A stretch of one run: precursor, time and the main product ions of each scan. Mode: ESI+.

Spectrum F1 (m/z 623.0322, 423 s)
289.9426  8
329.9578  4
331.9529  11
351.9596  8
353.9542  5
393.9703  22
395.9682  5
413.9762  14
415.9721  17
455.9865  19
457.9843  8
475.9927  25
477.9893  39
540.0054  100
541.0074  15
558.0166  32
623.0325  98

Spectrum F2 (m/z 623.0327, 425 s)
269.9354  5
289.9422  6
290.9277  4
329.9580  4
331.9538  11
333.9503  4
351.9596  8
353.9531  5
373.9643  5
393.9696  22
395.9658  6
413.9765  16
415.9722  15
455.9854  19
457.9818  7
475.9932  23
477.9886  42
478.9889  4
540.0050  100
541.0072  13
558.0159  31
623.0322  89

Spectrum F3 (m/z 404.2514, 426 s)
126.0917  11
130.0483  6
134.0963  23
139.0841  7
146.0933  10
184.0760  15
188.0684  6
188.1431  10
197.1281  11
202.1584  100
203.1608  13
229.0953  11
243.1386  10
245.1592  17
259.1834  10
260.1791  8
285.1777  9
288.1115  7
291.1663  48
292.1738  10
360.1341  7
404.2461  7

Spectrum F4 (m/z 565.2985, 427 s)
166.0894  8
186.1225  16
193.0970  90
197.1290  10
198.1196  7
201.1206  10
213.0865  17
221.0924  47
226.1187  39
230.1135  100
231.1206  8
243.1373  6
245.1173  8
265.1364  9
284.1255  12
335.1676  6
339.2075  8
344.1828  7
397.2107  6
446.2033  28
468.2443  23
559.2985  7

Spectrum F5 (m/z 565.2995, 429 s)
115.0878  8
133.0592  8
186.1262  6
187.1066  7
193.0954  79
194.0988  15
198.1253  10
213.0856  12
221.0915  48
222.0981  6
225.1265  8
226.1176  40
230.1121  100
231.1147  12
244.1339  9
284.1232  8
339.2009  12
440.2416  6
446.1979  15
468.2471  31
469.2523  10
559.2849  8

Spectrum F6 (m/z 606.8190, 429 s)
136.0747  26
155.0817  12
183.1487  14
213.0873  17
217.1315  8
229.1552  9
230.1125  100
231.1162  14
240.1703  6
244.1392  7
245.1260  15
252.1352  15
263.1364  9
337.2246  35
338.2280  11
342.1851  6
365.2148  21
366.2224  8
399.2061  13
472.2445  7
581.3445  8
594.3156  7

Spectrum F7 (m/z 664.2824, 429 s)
136.0753  67
185.0905  8
203.1014  100
204.1064  13
215.0785  5
229.1524  14
244.1272  6
245.1165  5
622.0346  4

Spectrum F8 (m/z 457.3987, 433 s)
112.0732  4
114.0527  4
114.0939  3
116.0700  30
117.0712  4
140.0715  5
141.1004  3
158.0796  33
159.0822  4
229.1543  4
242.0955  3
244.1352  3
245.1140  3
247.2405  3
334.3108  3
336.3206  3
354.3334  3
380.3188  26
381.3210  10
398.3268  52
399.3340  10
457.4012  100

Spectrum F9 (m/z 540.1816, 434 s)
170.0422  12
183.1467  12
186.0946  8
200.0726  9
213.0779  8
215.1371  12
217.1252  9
230.1127  8
244.1246  12
259.0891  9
261.1316  11
282.0937  12
283.1142  8
296.1212  8
338.1749  8
365.1272  9
366.1654  9
393.1230  18
411.1359  69
412.1358  16
412.1653  20
540.1796  100

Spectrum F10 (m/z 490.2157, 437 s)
126.0912  8
136.0724  8
144.0815  8
154.0948  12
166.0870  8
182.0796  12
194.1168  67
195.1159  8
200.0922  13
209.0955  13
211.1098  10
216.1056  11
223.1432  100
224.1465  9
229.1534  11
251.1363  11
263.1389  49
269.1486  27
270.1549  8
279.1367  51
341.1382  8
444.3477  13

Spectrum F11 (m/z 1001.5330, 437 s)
136.0762  8
155.0794  5
217.1349  10
229.1536  46
244.1274  5
245.1227  11
286.1750  12
375.1877  6
383.2277  100
384.2300  21
399.2015  7
472.2433  12
627.3477  16
628.3592  4

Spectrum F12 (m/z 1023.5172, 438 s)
183.1519  3
201.1230  3
217.1280  4
229.1623  5
244.1284  6
263.1371  5
274.0927  3
295.1643  2
383.2268  7
386.1230  2
406.2168  3
500.1940  2
540.1872  4
583.3289  4
709.3259  3
714.3510  2
771.3464  3
827.4200  5
910.4346  5
911.4415  4
924.5006  2
1023.5196  100

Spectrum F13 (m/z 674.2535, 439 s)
157.0937  10
183.1444  7
185.0915  34
187.1066  5
211.1451  8
215.1390  6
217.0829  6
229.1528  16
230.1151  4
231.1187  5
235.0928  25
244.1290  6
245.1105  9
258.0532  7
261.1226  5
314.1384  7
321.1729  8
325.1253  7
326.2092  5
332.1443  100
333.1481  16
343.1117  5

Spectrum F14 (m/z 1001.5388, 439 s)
212.1042  6
217.1320  13
229.1552  41
230.1129  4
244.1318  8
245.1245  10
286.1726  8
337.2222  6
344.1826  7
375.1856  6
383.2268  100
384.2307  20
399.1990  8
472.2444  9
627.3472  16
628.3578  6

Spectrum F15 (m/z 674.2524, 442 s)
130.0498  5
148.0601  7
157.0972  17
183.1470  5
184.1062  5
185.0913  40
186.0941  5
227.0673  5
228.1359  5
229.1561  17
230.1137  8
235.0930  26
236.1037  5
244.1266  6
265.1567  5
279.1045  7
314.1358  17
325.1310  4
332.1461  100
333.1454  13
360.1884  5
382.1653  7

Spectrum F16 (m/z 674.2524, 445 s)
157.0963  9
185.0902  41
229.1143  5
229.1565  7
235.0948  27
245.1208  4
314.1326  9
315.1153  5
315.1396  6
332.1454  100
333.1495  16
334.1508  5
382.1854  4

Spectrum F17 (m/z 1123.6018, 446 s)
247.1283  12
295.1656  71
296.1691  12
314.1857  16
344.1818  87
392.2177  55
393.2155  13
454.2321  17
455.2649  13
472.2390  33
511.2942  44
512.2953  13
539.2873  92
540.2901  37
583.3198  65
584.3268  24
585.3239  12
652.3697  100
653.3746  26
780.4289  41
781.4255  22
926.4984  17

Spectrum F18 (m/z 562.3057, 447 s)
183.1108  27
199.1078  76
217.1319  39
221.0920  21
227.1031  87
229.1166  23
229.1560  40
244.1258  31
245.1257  95
247.1266  28
295.1650  100
314.1843  29
327.1603  20
342.1822  24
344.1830  85
358.2112  48
388.1953  35
392.2130  69
393.2179  20
455.2656  35
472.2851  31
486.2669  34

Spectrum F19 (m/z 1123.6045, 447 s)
227.1006  19
229.1154  10
295.1639  60
296.1628  13
314.1843  12
342.1819  13
344.1833  67
345.1846  14
392.2195  59
454.2333  12
455.2590  12
472.2430  32
511.2926  26
512.2914  11
539.2889  100
540.2858  29
583.3254  33
584.3299  15
652.3709  76
653.3770  28
780.4388  28
781.4382  14

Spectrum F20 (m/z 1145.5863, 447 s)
229.1522  5
230.1094  2
295.1621  3
344.1836  7
345.1773  3
360.1933  3
390.1439  3
392.2225  2
393.2304  3
440.2489  3
454.2358  3
455.2648  3
539.2797  3
540.2869  4
583.3195  3
652.3710  3
653.3765  3
696.2346  2
781.4343  7
798.3264  3
1046.5170  3
1145.5846  100

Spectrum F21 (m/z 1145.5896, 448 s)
229.1490  6
247.1280  2
295.1628  3
296.1912  3
327.1755  2
332.1481  3
344.1775  5
392.2159  4
428.2334  2
453.2442  2
473.2383  2
539.2849  3
583.3211  6
584.3210  3
623.3119  2
652.3616  2
653.2543  3
653.3906  3
712.1957  3
798.3295  3
1046.5056  2
1145.5824  100

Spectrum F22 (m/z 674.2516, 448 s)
148.0609  5
157.0984  13
183.1493  4
184.0720  4
185.0915  22
188.0644  4
203.0997  5
211.1443  6
226.1178  5
229.1568  7
230.1127  6
235.0942  37
244.1291  9
245.0806  5
314.1353  9
315.1085  4
332.1452  100
333.1514  18
360.1950  4

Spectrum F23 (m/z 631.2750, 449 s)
102.0547  15
147.0733  8
183.0919  12
184.0774  13
211.1442  6
214.1077  12
225.1262  5
229.0970  100
229.1521  8
230.1027  11
240.0991  7
241.0805  21
242.1030  7
243.1332  18
244.1283  10
255.0947  5
258.1116  21
259.0923  6
275.1197  6
329.1613  6
371.1461  7
385.1661  5

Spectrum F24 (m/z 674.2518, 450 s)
120.0769  8
148.0592  4
157.0966  14
167.0823  8
185.0907  28
186.0949  6
211.1420  4
229.1521  13
230.1586  5
235.0913  23
236.0950  5
244.1308  10
245.1101  5
314.1319  6
332.1446  100
333.1467  11
342.1865  5

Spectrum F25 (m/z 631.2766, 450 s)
130.0479  6
132.1006  7
147.0771  7
183.0929  7
184.0754  24
188.0668  8
197.1281  5
214.1039  10
227.1042  6
229.0969  100
229.1561  9
230.0985  17
231.0984  5
241.0818  19
243.1311  7
244.1303  6
255.1508  9
258.1069  13
276.1171  8
365.2011  5
386.1594  5
485.2009  5

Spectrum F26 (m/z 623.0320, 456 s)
247.9317  4
269.9362  4
287.9482  6
289.9417  7
329.9601  4
331.9528  10
333.9464  6
351.9610  9
353.9564  4
393.9704  24
395.9678  5
413.9760  14
415.9725  17
455.9869  19
457.9826  6
475.9938  21
477.9894  38
540.0054  100
541.0092  13
558.0177  35
559.0177  5
623.0323  96

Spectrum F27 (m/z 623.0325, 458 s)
289.9439  8
290.9270  4
291.9382  4
331.9548  10
351.9607  8
353.9559  5
373.9635  4
393.9717  17
395.9664  5
413.9761  15
415.9725  16
455.9871  21
457.9838  6
475.9930  24
477.9888  39
478.9861  4
540.0060  100
541.0088  13
558.0161  28
623.0324  91

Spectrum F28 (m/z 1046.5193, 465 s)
215.1330  12
217.1199  7
229.1571  18
244.1314  11
245.1114  15
284.1305  9
316.1872  8
327.1733  7
328.1129  6
332.1415  11
334.0845  6
344.2036  10
357.1754  8
428.2079  9
566.2959  7
583.3364  11
692.3380  10
696.2405  7
697.2405  9
827.4269  8
926.4919  7
1046.5161  100

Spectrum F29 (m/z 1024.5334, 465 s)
245.1130  99
295.1661  90
296.1691  26
314.1840  12
342.1790  11
355.1590  15
356.1615  13
373.1768  26
392.2174  100
393.2143  12
455.2657  29
486.2699  14
511.2853  36
539.2869  95
540.2819  24
583.3215  67
584.3271  28
652.3665  63
653.3754  15
780.4359  33
827.4359  18
828.4329  12

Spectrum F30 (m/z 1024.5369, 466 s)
245.1150  53
295.1655  70
296.1702  12
314.1845  19
342.1832  10
355.1630  17
356.1535  11
373.1704  26
392.2182  81
393.2230  26
455.2660  11
486.2593  12
511.2887  34
512.2886  10
539.2872  100
540.2865  29
583.3200  50
584.3253  19
652.3708  65
653.3751  24
780.4217  26
827.4171  11

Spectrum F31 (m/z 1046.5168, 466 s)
169.0997  3
197.1283  4
215.0851  3
227.1050  4
229.1577  4
230.1124  5
245.1157  7
258.1217  3
269.2037  3
292.1000  6
321.1304  3
332.1519  8
334.1338  3
344.1853  4
393.2182  5
395.1548  3
409.2493  5
432.2173  3
583.2409  4
583.3276  7
732.3309  4
1046.5164  100

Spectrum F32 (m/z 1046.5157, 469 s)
199.1080  2
217.1156  2
227.1005  2
229.1481  2
244.1342  5
245.1197  7
292.0949  2
344.1833  2
355.1626  2
392.2104  2
407.1410  2
426.1909  2
427.2666  2
440.2527  2
508.2314  2
516.1891  3
584.3293  2
606.2595  2
639.2590  2
850.4321  2
1043.4362  2
1046.5172  100

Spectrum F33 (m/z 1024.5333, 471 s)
209.0917  10
245.1123  57
295.1650  73
296.1681  12
314.1844  17
342.1807  10
355.1592  19
373.1698  20
392.2189  83
393.2214  18
455.2658  14
511.2923  41
512.2936  11
539.2849  100
540.2875  33
583.3231  52
584.3293  19
652.3674  58
653.3673  24
780.4229  11
781.4282  10
827.4272  11

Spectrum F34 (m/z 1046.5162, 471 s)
227.1089  3
229.1226  2
229.1561  2
230.1172  2
244.1276  3
245.1071  3
272.1685  2
284.0338  1
332.1432  3
344.1867  3
360.1893  2
373.1711  2
383.2253  2
440.2525  2
720.3131  1
782.4550  2
804.3932  2
828.4308  2
849.4175  1
1028.3970  2
1028.4899  2
1046.5182  100

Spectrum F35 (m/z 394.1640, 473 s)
103.0513  10
131.0470  19
155.0717  29
156.0788  31
158.0930  10
168.0782  36
180.0829  9
181.0882  11
185.0828  28
186.0874  11
225.0853  9
246.1300  13
258.1252  40
259.1307  10
260.1436  13
288.1379  30
292.1350  21
304.1330  100
305.1343  14
316.1343  36
330.1480  17
334.1465  47

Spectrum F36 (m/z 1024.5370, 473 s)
148.0596  10
245.1112  71
295.1632  73
296.1664  17
314.1841  23
342.1801  8
355.1592  18
356.1474  13
373.1703  23
392.2169  78
393.2189  18
455.2679  13
511.2881  35
512.3007  9
539.2852  100
540.2882  41
583.3199  47
584.3293  19
652.3699  60
653.3702  29
780.4345  18
781.4307  9

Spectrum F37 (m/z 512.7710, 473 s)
116.0684  15
120.0794  19
181.0962  10
199.1027  9
209.0905  10
211.1050  10
217.1321  25
227.1038  8
233.1657  8
245.1161  100
246.1301  9
255.1299  11
283.1294  18
295.1650  40
296.1681  13
342.1708  10
358.2115  13
392.2123  15
427.2675  14
455.2624  23
472.2885  12
510.1766  8

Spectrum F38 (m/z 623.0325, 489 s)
125.9899  5
269.9357  4
287.9481  6
289.9434  8
290.9277  4
329.9601  4
331.9533  12
351.9590  8
353.9571  5
393.9707  26
395.9706  4
413.9752  15
415.9724  14
455.9872  20
457.9816  7
475.9920  22
477.9885  41
478.9823  4
540.0051  97
541.0084  12
558.0169  34
623.0306  100

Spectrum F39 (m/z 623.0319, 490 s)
125.9911  4
247.9322  4
289.9439  6
290.9268  4
331.9542  11
333.9527  5
351.9581  7
353.9566  4
393.9702  21
395.9670  4
413.9754  13
415.9713  14
455.9883  24
457.9824  7
475.9937  25
477.9883  39
478.9861  4
540.0055  100
541.0085  12
558.0140  32
559.0174  4
623.0312  98

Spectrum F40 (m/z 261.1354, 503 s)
114.0599  6
115.0582  12
119.0460  12
128.0828  6
133.0247  6
136.0742  35
155.0768  9
166.0621  7
167.0743  16
181.0793  11
182.0883  6
183.0901  51
184.0986  100
185.1041  8
187.0893  7
201.1309  6
206.0992  7
216.0319  10
239.1697  6
244.1217  6
258.1097  8
261.1367  44

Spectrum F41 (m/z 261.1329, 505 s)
124.0724  6
136.0744  34
137.0767  8
138.0638  6
146.0258  6
147.0480  8
148.0587  7
167.0729  31
168.0815  7
169.0869  7
181.0736  13
182.0490  6
183.0893  19
184.0988  100
185.0575  7
185.1011  15
187.0621  7
190.0916  6
216.0362  21
216.1304  6
259.1232  14
261.1328  13

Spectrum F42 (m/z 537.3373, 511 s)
104.0481  7
156.0729  6
170.0626  9
190.1714  7
220.1077  7
223.1431  7
225.0473  9
228.1976  7
232.1183  7
233.1352  7
234.0776  6
235.1255  7
239.1036  6
252.0727  7
264.2714  8
282.2780  25
336.1268  7
365.1628  9
366.1554  6
381.1791  6
490.2727  8
537.3405  100

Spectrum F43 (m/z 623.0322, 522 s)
287.9471  4
289.9419  6
331.9550  11
333.9491  5
351.9604  7
353.9592  4
373.9656  5
393.9704  20
413.9767  13
415.9733  15
455.9872  20
457.9842  6
475.9952  19
477.9883  34
478.9926  4
540.0056  100
541.0088  12
558.0164  31
623.0324  85

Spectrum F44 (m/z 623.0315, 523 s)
247.9303  4
269.9366  4
287.9458  5
289.9432  5
291.9387  5
331.9522  14
351.9603  10
353.9552  5
373.9631  5
393.9694  22
395.9638  5
413.9749  15
415.9720  15
455.9886  24
457.9817  7
475.9924  26
477.9884  44
478.9844  6
540.0055  99
541.0070  14
558.0149  37
623.0308  100

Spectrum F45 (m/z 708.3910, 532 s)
110.0727  5
147.0765  19
166.0870  7
167.0337  4
168.0704  6
185.1285  4
197.1637  6
213.1591  6
229.1582  7
244.1287  100
283.0946  4
293.1086  5
351.1650  5
366.1973  15
367.2133  5
397.2987  4
399.1337  4
431.2402  5
460.0961  5
589.1975  4
705.3800  6
706.3725  5

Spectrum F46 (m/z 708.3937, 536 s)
147.0750  9
148.0764  6
169.1318  6
184.0757  6
186.0501  7
191.1052  5
229.1104  5
229.1559  6
241.1590  12
244.1284  100
245.1294  21
259.0925  6
263.0985  7
322.0907  5
323.2555  5
326.0901  5
339.1407  6
350.1134  5
366.2109  11
383.1715  5
432.1691  9
705.3438  6

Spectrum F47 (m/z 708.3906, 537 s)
147.0748  11
158.0996  6
197.1313  7
225.1583  8
229.1506  16
230.1114  10
241.1574  19
244.1296  100
245.1332  18
269.1574  11
275.1407  8
295.1095  6
338.2161  8
366.2045  20
367.2018  12
381.2598  8
407.3201  8
409.1917  7
431.1526  6
437.2719  6
440.2491  7
705.3711  6

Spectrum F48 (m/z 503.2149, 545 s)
130.0664  11
175.1156  6
183.0904  28
184.0759  56
185.0821  10
187.0573  5
197.1362  5
199.1066  7
201.1036  5
227.1216  5
229.0968  100
230.0955  8
252.0831  5
254.1265  5
283.1457  9
311.1351  6
325.1544  5
328.1591  5
373.0935  5
444.3517  5
461.2660  7
485.3080  7

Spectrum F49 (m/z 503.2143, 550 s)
130.0628  14
148.0621  6
159.0866  5
175.1064  5
183.0914  12
184.0755  44
185.0756  7
188.0664  12
198.0391  5
199.0739  6
211.0986  5
229.0947  100
229.1594  5
230.0972  10
230.1588  5
239.1079  5
240.0734  5
257.0986  5
279.0832  5
283.1420  8
283.2621  5
501.2923  6

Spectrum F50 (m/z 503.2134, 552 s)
118.0858  5
148.0605  6
183.0905  10
184.0749  41
185.0848  6
188.0683  9
229.0978  100
230.0973  12
255.1442  5
257.0900  8
325.0892  4
461.2765  8
485.3057  5

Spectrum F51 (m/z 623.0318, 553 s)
287.9496  5
289.9428  7
290.9278  4
329.9563  4
331.9532  10
351.9601  9
353.9531  6
393.9702  23
395.9680  6
413.9779  16
415.9741  13
455.9874  19
457.9843  8
475.9942  24
477.9894  40
478.9883  5
540.0062  99
541.0093  12
558.0162  32
559.0213  5
623.0328  100

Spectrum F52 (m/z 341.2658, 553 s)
121.0775  6
132.0851  5
132.1006  5
136.0874  6
137.1158  5
152.0756  5
167.1172  4
184.0779  5
185.0720  12
197.0936  8
205.1269  5
209.1243  6
213.0635  5
221.0515  7
269.0967  4
278.0812  4
295.1636  6
296.1012  7
339.1171  5
339.1558  5
341.2615  100

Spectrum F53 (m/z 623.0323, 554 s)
287.9484  4
289.9429  6
290.9277  5
331.9540  11
351.9593  7
353.9556  5
393.9722  18
413.9775  16
415.9717  14
455.9886  17
457.9881  7
475.9941  21
477.9912  37
540.0063  100
541.0084  10
558.0167  32
559.0208  5
623.0333  98

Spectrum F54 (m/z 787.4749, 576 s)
111.1173  5
133.0872  6
184.0770  8
199.1008  10
229.1513  5
243.1243  6
247.2384  8
265.2520  9
283.2666  6
309.2778  100
310.2852  39
311.2811  8
393.2093  10
437.2359  7
481.2580  7
481.3430  5
525.2857  11
569.3848  6
570.3234  7
784.5092  6
785.3218  8
787.4708  31

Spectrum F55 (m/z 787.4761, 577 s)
133.0843  6
135.1160  6
177.1108  8
217.1053  5
261.1263  8
265.2454  4
305.1506  7
309.2777  100
310.2781  22
437.2292  5
481.2650  11
482.2593  6
525.2822  6
785.4106  5
787.4696  31

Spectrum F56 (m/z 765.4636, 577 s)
133.0860  14
177.1161  6
217.1044  5
229.1574  4
243.1245  5
261.1320  7
287.1447  5
305.1584  7
309.2791  100
310.2850  21
333.1806  6
437.2404  6
481.2699  5
763.4803  4
765.4637  31

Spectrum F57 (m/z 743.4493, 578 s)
133.0865  8
177.1115  7
221.1159  5
229.1559  5
244.1250  8
247.2412  4
265.2497  8
305.1624  10
309.2780  100
310.2808  25
331.1734  7
349.1873  8
437.2314  8
525.2769  5
586.5598  4
740.4661  5
741.3735  7
741.6246  6
743.4475  29

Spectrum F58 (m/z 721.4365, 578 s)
151.1492  5
177.1109  7
229.1606  5
244.1250  5
261.1351  8
265.2562  9
270.0442  4
305.1635  6
309.2800  100
310.2805  26
311.2816  5
353.3083  5
393.2066  9
437.2367  11
481.2702  8
525.2876  6
525.3788  4
719.5531  4
721.4299  30

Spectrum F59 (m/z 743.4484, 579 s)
133.0851  19
199.0927  5
261.1294  5
265.2527  9
309.2778  100
310.2831  25
311.2908  7
481.2576  7
525.2827  5
741.3933  4
741.6093  5
743.4535  23

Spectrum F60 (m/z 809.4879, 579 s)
133.0901  4
177.1133  4
243.1223  4
261.1318  8
305.1592  5
309.2794  100
310.2819  21
349.1844  5
410.2466  4
481.2585  9
807.3884  4
809.4957  20

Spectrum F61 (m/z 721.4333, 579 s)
132.1003  5
133.0843  5
217.1061  5
244.1295  4
247.2404  13
257.1505  5
265.2487  5
305.1568  6
309.2789  100
310.2828  39
311.2898  5
349.1793  6
419.2272  4
437.2351  5
481.2629  7
481.3471  4
532.2115  4
697.3618  5
719.3053  8
721.4244  30

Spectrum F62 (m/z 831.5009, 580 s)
133.0843  14
155.0698  4
177.0613  5
177.1102  4
243.1187  6
261.1289  5
291.2645  5
309.2774  100
310.2827  27
311.2872  7
349.1781  6
419.2201  4
478.1426  4
481.2702  7
525.2951  8
569.3121  5
828.3372  4
829.0485  4
829.5683  5

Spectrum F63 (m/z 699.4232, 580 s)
133.0863  5
149.1295  5
177.1142  5
201.1252  5
217.1066  7
236.9928  5
244.1307  5
288.1559  5
299.3045  6
309.2777  100
309.3232  6
310.2780  15
310.3141  5
311.2887  7
341.1585  5
415.2029  9
422.1315  5
437.2372  7
696.2859  9
697.3370  11
697.4091  6
699.4260  30

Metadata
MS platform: maXis
Preparation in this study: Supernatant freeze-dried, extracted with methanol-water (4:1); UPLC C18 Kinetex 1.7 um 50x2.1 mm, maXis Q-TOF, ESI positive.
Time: day 11
Medium: BHI broth, anaerobic
Extract: methanol-water (4:1)
Run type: medium control
Dataset: C.acnes and S.aureus BHI coculture
